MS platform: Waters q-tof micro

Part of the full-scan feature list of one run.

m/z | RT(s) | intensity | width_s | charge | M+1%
690.504 | 197 | 3.3e3 | 5 | 1 | 46
818.587 | 197 | 2.8e3 | 3 | 1 | 47
732.553 | 197 | 1.9e3 | 3 | 1 | 62
746.554 | 197 | 1.5e3 | 2 | - | -
700.489 | 197 | 5.5e3 | 5 | 1 | 48
750.554 | 197 | 1.9e3 | 2 | - | -
800.581 | 198 | 3.1e3 | 2 | 1 | 46
776.520 | 198 | 2.1e3 | 4 | - | -
712.526 | 199 | 6.5e3 | 3 | 1 | 44
662.512 | 199 | 1.1e4 | 3 | 1 | 42
830.561 | 199 | 1.6e3 | 3 | - | -
738.542 | 200 | 1.9e3 | 3 | 1 | 53
750.500 | 200 | 1.9e3 | 5 | 1 | 41
738.532 | 200 | 2.0e3 | 2 | - | -
800.576 | 201 | 1.5e3 | 2 | - | -
826.590 | 201 | 1.6e3 | 3 | - | -
706.538 | 201 | 1.6e3 | 4 | - | -
726.507 | 201 | 2.8e3 | 5 | 1 | 49
806.585 | 201 | 1.5e3 | 1 | - | -
800.528 | 201 | 1.5e3 | 2 | - | -
756.558 | 201 | 2.1e3 | 3 | - | -
748.560 | 201 | 1.8e3 | 2 | - | -
366.374 | 202 | 2.3e3 | 2 | 1 | 18
836.523 | 202 | 1.6e3 | 2 | 1 | 54
773.545 | 202 | 3.0e3 | 2 | - | -
748.548 | 203 | 2.8e3 | 3 | 1 | 68
772.546 | 203 | 7.0e3 | 3 | 1 | 51
788.522 | 203 | 3.7e3 | 3 | 1 | 50
496.337 | 203 | 1.8e3 | 3 | - | -
878.567 | 204 | 1.6e3 | 1 | 1 | 28
340.358 | 204 | 1.5e3 | 3 | - | -
800.522 | 204 | 5.8e3 | 3 | 1 | 51
776.516 | 204 | 6.8e3 | 4 | 1 | 45
944.540 | 204 | 1.6e3 | 2 | 1 | 46
204.088 | 204 | 1.5e3 | 3 | - | -
746.538 | 204 | 1.4e3 | 3 | - | -
892.527 | 204 | 4.5e3 | 2 | 1 | 56
816.494 | 204 | 2.5e3 | 3 | - | -
724.492 | 204 | 2.1e3 | 2 | 1 | 44
774.561 | 204 | 2.1e3 | 5 | - | -
